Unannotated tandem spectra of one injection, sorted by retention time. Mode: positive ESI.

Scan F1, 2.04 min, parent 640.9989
over 20%	602.025 / 641.002
5 to 20%	175.965 / 301.974 / 311.145 / 445.063 / 455.921 / 522.872 / 542.011 / 555.741 / 562.005 / 598.762 / 603.032 / 617.961

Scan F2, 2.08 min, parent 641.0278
over 20%	229.975 / 287.958 / 289.942 / 296.938 / 315.984 / 352.961 / 452.943 / 459.983 / 470.936 / 518.011 / 520.010 / 540.012 / 602.034 / 622.026

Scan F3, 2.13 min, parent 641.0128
over 20%	238.976 / 246.928 / 274.929 / 298.935 / 302.857 / 312.937 / 359.423 / 436.841 / 456.048 / 498.418 / 563.005 / 583.003 / 585.961 / 602.025

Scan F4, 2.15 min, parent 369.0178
over 20%	117.090 / 131.026 / 138.990 / 229.923 / 246.916 / 247.989 / 273.993 / 296.929 / 328.917 / 331.953 / 347.986 / 351.981 / 358.004 / 360.019

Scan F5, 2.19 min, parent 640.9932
over 20%	602.013 / 641.002
5 to 20%	186.027 / 191.960 / 224.094 / 271.967 / 274.914 / 514.974 / 522.012 / 549.142 / 551.717 / 558.909 / 568.349 / 583.030

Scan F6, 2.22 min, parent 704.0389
over 20%	644.013
5 to 20%	622.031 / 645.016
up to 5%	398.043 / 438.517 / 644.173

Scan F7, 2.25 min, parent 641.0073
over 20%	582.014 / 602.027 / 641.003
5 to 20%	221.079 / 270.916 / 277.928 / 314.945 / 373.230 / 376.001 / 485.507 / 528.046 / 546.945 / 585.843 / 603.984

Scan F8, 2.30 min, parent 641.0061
over 20%	291.972 / 319.086 / 329.001 / 371.973 / 394.846 / 481.002 / 540.010 / 601.937 / 602.031 / 623.030 / 641.002
5 to 20%	286.945 / 310.999 / 406.976

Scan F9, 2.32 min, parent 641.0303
over 20%	300.135 / 302.854 / 351.902 / 358.838 / 395.366 / 417.180 / 440.266 / 454.995 / 478.007 / 486.428 / 506.864 / 542.014 / 592.826 / 602.028

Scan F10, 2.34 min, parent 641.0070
over 20%	602.023 / 641.000
5 to 20%	164.949 / 166.953 / 204.970 / 246.937 / 288.941 / 534.502 / 560.992 / 575.793 / 577.264 / 580.804 / 616.847 / 622.041

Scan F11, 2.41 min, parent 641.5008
over 20%	83.020 / 251.915 / 276.918 / 277.995 / 394.900 / 403.054 / 405.262 / 467.170 / 518.022 / 539.856 / 553.062 / 602.019 / 603.020 / 641.507

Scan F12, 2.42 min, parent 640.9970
over 20%	602.021 / 640.997
5 to 20%	228.973 / 288.004 / 288.929 / 296.960 / 301.857 / 325.059 / 339.001 / 351.918 / 351.968 / 448.113 / 486.013 / 603.028

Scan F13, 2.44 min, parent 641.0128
over 20%	602.024 / 641.006
5 to 20%	145.013 / 228.898 / 373.953 / 393.975 / 460.000 / 468.690 / 474.490 / 521.984 / 550.922 / 560.398 / 567.780 / 581.989

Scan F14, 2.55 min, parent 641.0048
over 20%	602.029 / 641.004
5 to 20%	209.955 / 278.965 / 288.937 / 301.014 / 308.950 / 352.880 / 445.386 / 462.399 / 516.958 / 537.997 / 582.058 / 622.035

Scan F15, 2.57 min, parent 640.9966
over 20%	602.021 / 640.996
5 to 20%	204.973 / 307.938 / 478.896 / 517.994 / 518.891 / 519.014 / 539.978 / 542.005 / 552.048 / 562.010 / 603.034 / 608.469

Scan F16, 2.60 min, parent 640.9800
over 20%	177.021 / 242.956 / 274.006 / 290.938 / 302.887 / 369.002 / 386.914 / 393.973 / 430.872 / 472.411 / 562.024 / 602.024 / 603.025 / 605.947

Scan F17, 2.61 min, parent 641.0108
over 20%	518.009 / 602.027 / 641.004
5 to 20%	125.993 / 246.926 / 274.952 / 338.002 / 345.217 / 455.984 / 531.410 / 542.015 / 582.098 / 603.025 / 630.988

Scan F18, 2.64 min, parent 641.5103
over 20%	268.941 / 318.944 / 328.852 / 417.983 / 479.994 / 518.041 / 536.987 / 602.013 / 603.018 / 641.515
5 to 20%	290.932 / 455.014 / 513.872 / 579.053

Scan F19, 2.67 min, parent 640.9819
over 20%	147.948 / 219.257 / 231.002 / 267.928 / 337.947 / 344.873 / 344.940 / 393.976 / 582.017 / 586.991 / 591.830 / 602.011 / 602.995 / 614.982

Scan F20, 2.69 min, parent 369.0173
over 20%	229.916 / 241.943 / 267.943 / 281.027 / 288.972 / 297.941 / 331.949 / 348.000 / 348.730 / 350.022 / 355.959 / 358.008 / 360.018 / 369.013

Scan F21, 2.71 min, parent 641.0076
over 20%	640.999
5 to 20%	170.966 / 180.972 / 246.926 / 262.002 / 297.949 / 307.955 / 491.028 / 528.967 / 594.033 / 598.597 / 601.983 / 602.024 / 603.013

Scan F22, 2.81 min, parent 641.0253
over 20%	260.842 / 264.977 / 286.945 / 311.932 / 368.888 / 377.265 / 382.989 / 455.999 / 502.827 / 522.047 / 599.953 / 602.019 / 603.033 / 622.044

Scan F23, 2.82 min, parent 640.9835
over 20%	245.947 / 247.933 / 274.917 / 320.857 / 374.028 / 395.472 / 397.905 / 535.677 / 541.344 / 562.020 / 587.979 / 597.406 / 602.023 / 613.963

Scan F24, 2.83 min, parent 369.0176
over 20%	129.055 / 138.985 / 147.954 / 207.033 / 223.997 / 316.858 / 332.012 / 339.002 / 342.938 / 349.001 / 349.219 / 352.945 / 358.013 / 360.017

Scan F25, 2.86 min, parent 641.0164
over 20%	165.053 / 177.098 / 225.934 / 313.164 / 326.778 / 352.015 / 368.933 / 456.038 / 557.932 / 578.836 / 602.023 / 603.033 / 605.041 / 622.028

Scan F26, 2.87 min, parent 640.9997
over 20%	602.026 / 641.003
5 to 20%	226.886 / 282.877 / 286.328 / 332.838 / 347.031 / 386.800 / 391.970 / 501.999 / 561.986 / 572.869 / 617.941 / 622.036

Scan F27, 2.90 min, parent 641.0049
over 20%	351.416 / 581.081 / 602.030 / 641.004
5 to 20%	214.992 / 274.941 / 296.940 / 312.986 / 355.956 / 502.610 / 521.489 / 542.006 / 561.998 / 638.730

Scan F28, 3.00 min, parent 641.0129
over 20%	244.821 / 247.932 / 254.924 / 281.042 / 287.948 / 392.985 / 396.415 / 498.972 / 515.903 / 537.045 / 596.388 / 597.057 / 602.017 / 622.036

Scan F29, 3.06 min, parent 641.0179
over 20%	167.018 / 368.891 / 462.427 / 467.500 / 482.344 / 507.846 / 517.996 / 533.471 / 581.997 / 599.882 / 601.982 / 602.029 / 603.019 / 631.503

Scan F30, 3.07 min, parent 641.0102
over 20%	602.021 / 641.003
5 to 20%	165.882 / 227.961 / 246.923 / 261.132 / 373.925 / 393.021 / 444.066 / 465.379 / 489.416 / 582.053 / 603.006 / 639.066

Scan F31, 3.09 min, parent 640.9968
over 20%	268.988 / 389.153 / 478.890 / 602.025 / 622.039 / 637.981 / 640.997
5 to 20%	308.843 / 325.038 / 453.073 / 463.074 / 498.229 / 517.446 / 604.100

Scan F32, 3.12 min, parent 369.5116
over 20%	89.055 / 236.930 / 246.922 / 254.926 / 290.921 / 299.092 / 323.870 / 327.964 / 338.018 / 348.006 / 348.725 / 348.761 / 349.005 / 358.002

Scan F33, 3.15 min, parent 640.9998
over 20%	602.023 / 640.997
5 to 20%	132.989 / 248.967 / 265.939 / 282.992 / 329.959 / 421.836 / 469.838 / 521.957 / 534.864 / 594.447 / 622.958 / 624.484

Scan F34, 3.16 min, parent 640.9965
over 20%	602.025 / 641.005
5 to 20%	173.079 / 214.851 / 241.060 / 260.901 / 294.974 / 344.673 / 458.884 / 517.996 / 539.988 / 616.977 / 622.026 / 637.964

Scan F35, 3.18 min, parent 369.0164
over 20%	185.017 / 198.021 / 253.929 / 271.935 / 275.952 / 285.930 / 312.327 / 316.008 / 326.881 / 339.000 / 345.353 / 349.286 / 358.008 / 360.008

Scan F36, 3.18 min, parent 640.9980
over 20%	602.027 / 641.006
5 to 20%	291.025 / 295.013 / 311.967 / 312.947 / 345.964 / 372.949 / 506.958 / 521.966 / 524.493 / 563.023 / 603.002 / 623.028

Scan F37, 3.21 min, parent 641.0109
over 20%	602.010 / 641.001
5 to 20%	274.919 / 370.906 / 371.970 / 413.969 / 440.138 / 475.073 / 505.319 / 518.019 / 603.016 / 614.133 / 616.251 / 622.031

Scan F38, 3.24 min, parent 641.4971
over 20%	221.037 / 245.943 / 272.935 / 332.025 / 352.890 / 362.789 / 405.048 / 422.857 / 456.014 / 495.772 / 556.966 / 598.114 / 602.025 / 641.492

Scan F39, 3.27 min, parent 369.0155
over 20%	227.946 / 244.891 / 248.942 / 267.028 / 267.096 / 281.197 / 308.959 / 313.953 / 317.261 / 338.005 / 338.706 / 339.011 / 349.001 / 352.229

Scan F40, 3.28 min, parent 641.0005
over 20%	602.019 / 641.006
5 to 20%	170.008 / 209.982 / 267.939 / 308.085 / 309.945 / 337.130 / 382.945 / 414.973 / 481.182 / 530.188 / 536.964 / 582.188

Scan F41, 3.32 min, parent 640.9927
over 20%	641.001
5 to 20%	191.967 / 248.988 / 453.392 / 512.345 / 512.957 / 528.104 / 550.461 / 572.322 / 579.956 / 602.035 / 606.719 / 622.022 / 623.036

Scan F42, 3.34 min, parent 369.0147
over 20%	223.935 / 245.945 / 255.977 / 260.088 / 326.016 / 328.734 / 328.764 / 338.999 / 341.001 / 342.867 / 349.007 / 350.895 / 354.015 / 355.955

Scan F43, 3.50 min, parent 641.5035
over 20%	236.959 / 246.917 / 263.065 / 396.972 / 404.985 / 439.990 / 515.005 / 531.891 / 557.473 / 567.490 / 602.016 / 602.035 / 602.745 / 641.507

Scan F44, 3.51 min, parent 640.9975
over 20%	641.002
5 to 20%	90.972 / 211.017 / 364.940 / 398.965 / 423.990 / 425.979 / 456.003 / 459.969 / 524.575 / 539.994 / 541.997 / 551.917 / 582.015

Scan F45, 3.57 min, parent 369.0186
over 20%	101.058 / 181.086 / 230.957 / 243.940 / 243.975 / 245.936 / 259.043 / 267.108 / 291.947 / 292.926 / 307.992 / 315.169 / 319.328 / 353.065

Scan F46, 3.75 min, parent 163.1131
over 20%	95.006 / 98.022 / 109.987 / 114.978 / 116.033 / 127.034 / 137.068 / 140.050 / 143.091 / 149.062 / 151.047 / 159.007 / 160.070 / 163.115

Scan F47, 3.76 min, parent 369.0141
over 20%	186.119 / 229.919 / 247.937 / 265.954 / 287.952 / 290.960 / 319.011 / 324.008 / 339.004 / 348.692 / 349.003 / 349.224 / 353.976 / 358.008

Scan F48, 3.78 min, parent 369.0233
over 20%	138.997 / 163.999 / 233.912 / 243.940 / 265.960 / 276.986 / 288.088 / 308.680 / 330.000 / 337.770 / 348.007 / 349.011 / 358.010 / 360.009

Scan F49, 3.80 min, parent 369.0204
over 20%	192.188 / 245.922 / 247.934 / 285.953 / 294.964 / 296.989 / 307.992 / 314.050 / 327.013 / 339.008 / 348.006 / 348.728 / 350.998 / 369.018

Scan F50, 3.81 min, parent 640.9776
over 20%	143.001 / 170.964 / 341.985 / 501.992 / 519.910 / 539.989 / 549.208 / 554.974 / 563.027 / 565.132 / 599.945 / 602.011 / 602.928 / 614.789

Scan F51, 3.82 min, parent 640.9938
over 20%	250.925 / 338.944 / 442.037 / 442.343 / 462.070 / 518.009 / 540.011 / 582.004 / 602.027 / 622.021 / 640.999
5 to 20%	319.198 / 403.011 / 435.971

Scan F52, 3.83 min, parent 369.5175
over 20%	173.089 / 247.932 / 285.992 / 289.056 / 297.989 / 302.972 / 326.006 / 328.936 / 330.003 / 338.991 / 340.011 / 348.999 / 353.955 / 358.005

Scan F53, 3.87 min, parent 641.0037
over 20%	388.063 / 602.018 / 641.009
5 to 20%	273.984 / 280.965 / 333.004 / 393.979 / 398.925 / 436.918 / 486.337 / 527.924 / 595.409 / 595.917 / 622.029

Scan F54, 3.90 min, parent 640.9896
over 20%	247.935 / 268.923 / 290.930 / 368.176 / 448.933 / 475.957 / 496.974 / 567.612 / 573.593 / 577.663 / 602.026
5 to 20%	521.998 / 523.026 / 555.008

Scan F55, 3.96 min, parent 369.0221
over 20%	129.056 / 161.940 / 222.876 / 231.975 / 300.025 / 314.109 / 321.123 / 328.012 / 328.946 / 348.898 / 351.374 / 352.848 / 360.013 / 360.387

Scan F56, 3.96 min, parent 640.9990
over 20%	170.981 / 238.995 / 248.986 / 315.883 / 328.947 / 337.898 / 507.860 / 522.011 / 543.180 / 581.273 / 600.042 / 602.009 / 603.038 / 640.998

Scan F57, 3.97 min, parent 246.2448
over 20%	246.244
5 to 20%	88.075 / 226.115 / 228.224

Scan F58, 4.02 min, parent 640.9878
over 20%	127.973 / 269.915 / 280.999 / 294.869 / 312.945 / 393.951 / 421.102 / 519.999 / 582.032 / 585.047 / 602.023 / 603.004 / 603.035 / 622.022

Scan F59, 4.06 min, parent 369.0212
over 20%	170.969 / 185.946 / 193.040 / 229.923 / 250.937 / 304.072 / 308.000 / 318.997 / 329.066 / 337.963 / 348.009 / 349.006 / 350.009 / 367.087

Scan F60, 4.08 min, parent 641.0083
over 20%	366.821 / 444.864 / 479.485 / 543.983 / 585.991 / 602.029 / 615.085 / 619.427 / 641.003
5 to 20%	258.961 / 284.939 / 328.989 / 587.065 / 623.002

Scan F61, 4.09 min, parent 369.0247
over 20%	196.948 / 249.932 / 269.969 / 297.997 / 311.047 / 323.069 / 338.006 / 339.000 / 346.652 / 348.702 / 349.005 / 357.020 / 358.008 / 360.013

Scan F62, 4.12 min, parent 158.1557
over 20%	158.155
5 to 20%	74.928 / 146.082 / 146.962 / 150.989 / 151.981

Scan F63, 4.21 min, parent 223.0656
over 20%	192.054 / 209.018 / 223.064
5 to 20%	83.048 / 90.976 / 99.043 / 163.075 / 190.958 / 190.998 / 192.002 / 200.942 / 201.011 / 205.095 / 206.980

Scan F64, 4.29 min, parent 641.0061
over 20%	223.134 / 372.901 / 602.010 / 641.005
5 to 20%	102.047 / 230.984 / 244.956 / 269.931 / 337.947 / 393.056 / 559.337 / 582.012 / 622.028 / 634.061

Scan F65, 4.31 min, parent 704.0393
over 20%	644.016
5 to 20%	196.106 / 199.001 / 570.533 / 582.021 / 612.806 / 618.011 / 622.032 / 636.992 / 639.384 / 645.023 / 645.925 / 677.971 / 700.999

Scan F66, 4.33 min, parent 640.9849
over 20%	199.140 / 210.901 / 220.142 / 226.974 / 245.064 / 289.943 / 321.027 / 413.027 / 433.967 / 462.821 / 504.977 / 527.963 / 602.026 / 611.541

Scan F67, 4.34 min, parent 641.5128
over 20%	247.071 / 266.991 / 380.362 / 393.957 / 494.947 / 517.886 / 520.018 / 521.962 / 547.972 / 577.003 / 602.023 / 610.479 / 622.035 / 622.087

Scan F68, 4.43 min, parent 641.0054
over 20%	257.033 / 475.034 / 602.001 / 602.037 / 641.003
5 to 20%	101.072 / 212.924 / 224.863 / 230.032 / 300.960 / 477.992 / 548.972 / 553.482 / 622.032

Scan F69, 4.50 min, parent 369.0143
over 20%	193.960 / 247.925 / 265.940 / 287.000 / 297.997 / 298.741 / 311.783 / 313.216 / 318.212 / 326.323 / 331.984 / 339.010 / 349.000 / 355.311

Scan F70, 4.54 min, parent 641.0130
over 20%	233.969 / 243.053 / 254.921 / 266.088 / 297.045 / 308.066 / 436.916 / 455.022 / 538.056 / 554.370 / 569.041 / 582.089 / 602.027 / 638.990

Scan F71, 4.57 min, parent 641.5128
over 20%	188.008 / 227.961 / 247.926 / 289.885 / 292.923 / 294.872 / 296.111 / 308.966 / 310.989 / 401.447 / 404.893 / 529.019 / 577.073 / 602.015

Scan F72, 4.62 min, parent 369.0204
over 20%	146.908 / 195.908 / 207.017 / 213.049 / 247.933 / 254.924 / 271.930 / 317.193 / 334.122 / 339.868 / 342.176 / 348.029 / 348.734 / 350.151

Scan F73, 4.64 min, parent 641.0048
over 20%	641.004
5 to 20%	120.077 / 232.992 / 313.263 / 371.968 / 523.995 / 546.495 / 576.394 / 582.006 / 595.038 / 596.431 / 602.021 / 602.059 / 630.013

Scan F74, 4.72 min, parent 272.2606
over 20%	99.044 / 154.985 / 173.016 / 208.957 / 216.969 / 249.034 / 254.247 / 259.158 / 261.002

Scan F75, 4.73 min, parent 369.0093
over 20%	141.064 / 146.985 / 201.009 / 204.987 / 220.957 / 231.095 / 247.949 / 272.031 / 302.018 / 329.660 / 354.900 / 358.015 / 360.016 / 367.237

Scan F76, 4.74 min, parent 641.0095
over 20%	257.065 / 464.364 / 602.039 / 622.037 / 641.007
5 to 20%	120.992 / 190.956 / 307.887 / 455.981 / 477.974 / 500.051 / 535.957 / 567.455 / 620.001

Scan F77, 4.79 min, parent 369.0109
over 20%	210.991 / 230.929 / 230.990 / 245.076 / 252.125 / 257.022 / 297.984 / 329.132 / 331.002 / 339.009 / 339.682 / 349.005 / 351.015 / 358.012

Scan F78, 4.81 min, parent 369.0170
over 20%	138.986 / 205.136 / 212.915 / 214.924 / 246.922 / 296.958 / 317.163 / 327.930 / 343.007 / 348.755 / 349.008 / 349.201 / 354.132 / 360.010

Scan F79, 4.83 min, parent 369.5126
over 20%	156.956 / 186.967 / 247.937 / 271.077 / 297.702 / 309.007 / 311.946 / 316.284 / 318.038 / 338.995 / 339.654 / 342.873 / 349.023 / 358.009

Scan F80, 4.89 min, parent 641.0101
over 20%	325.389 / 331.149 / 361.088 / 399.074 / 423.012 / 439.980 / 521.636 / 573.804 / 580.057 / 594.065 / 600.540 / 602.020 / 639.109 / 641.010

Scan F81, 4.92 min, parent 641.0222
over 20%	83.023 / 136.918 / 286.936 / 292.926 / 337.079 / 397.011 / 439.102 / 502.004 / 525.883 / 541.039 / 553.005 / 582.008 / 602.017 / 635.050

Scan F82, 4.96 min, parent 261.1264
over 20%	174.982 / 183.002 / 192.932 / 212.913 / 220.969 / 222.991 / 224.928 / 246.025

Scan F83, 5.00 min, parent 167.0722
over 20%	84.959 / 162.008
5 to 20%	102.969 / 107.031 / 107.090 / 120.973 / 125.996 / 149.059 / 153.004 / 162.044

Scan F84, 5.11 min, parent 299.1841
over 20%	299.184
5 to 20%	125.985 / 185.037 / 230.931 / 239.163 / 248.882 / 250.949 / 254.194 / 261.993 / 276.932 / 291.084 / 291.991 / 294.964
up to 5%	254.996

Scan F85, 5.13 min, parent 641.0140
over 20%	295.155 / 304.999 / 404.002 / 406.461 / 407.215 / 489.199 / 489.445 / 581.027 / 581.907 / 595.056 / 602.032 / 619.888 / 620.976 / 641.018

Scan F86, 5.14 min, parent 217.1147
over 20%	120.989 / 122.074 / 129.071 / 129.953 / 134.896 / 172.980 / 192.994 / 213.976

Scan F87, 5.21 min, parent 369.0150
over 20%	247.928 / 265.936 / 270.934 / 283.315 / 293.135 / 306.982 / 312.154 / 318.034 / 326.893 / 328.980 / 349.006 / 350.014 / 358.010 / 367.199

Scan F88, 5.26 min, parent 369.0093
over 20%	100.971 / 219.018 / 246.988 / 281.962 / 282.899 / 311.944 / 331.955 / 348.009 / 348.719 / 348.964 / 351.964 / 355.958 / 358.008 / 360.016

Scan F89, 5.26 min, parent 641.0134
over 20%	125.994 / 133.952 / 164.951 / 227.007 / 293.086 / 388.952 / 410.887 / 515.939 / 539.785 / 552.058 / 561.968 / 583.981 / 629.675 / 639.127

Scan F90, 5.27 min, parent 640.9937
over 20%	147.117 / 602.022 / 641.001
5 to 20%	395.966 / 478.193 / 484.066 / 513.111 / 517.975 / 518.021 / 530.424 / 577.099 / 613.033 / 620.992 / 621.069

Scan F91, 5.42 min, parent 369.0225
over 20%	117.087 / 167.942 / 213.013 / 224.961 / 226.917 / 251.930 / 321.209 / 328.750 / 339.725 / 345.030 / 356.046 / 358.005 / 360.005 / 367.212

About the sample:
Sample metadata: blank injection
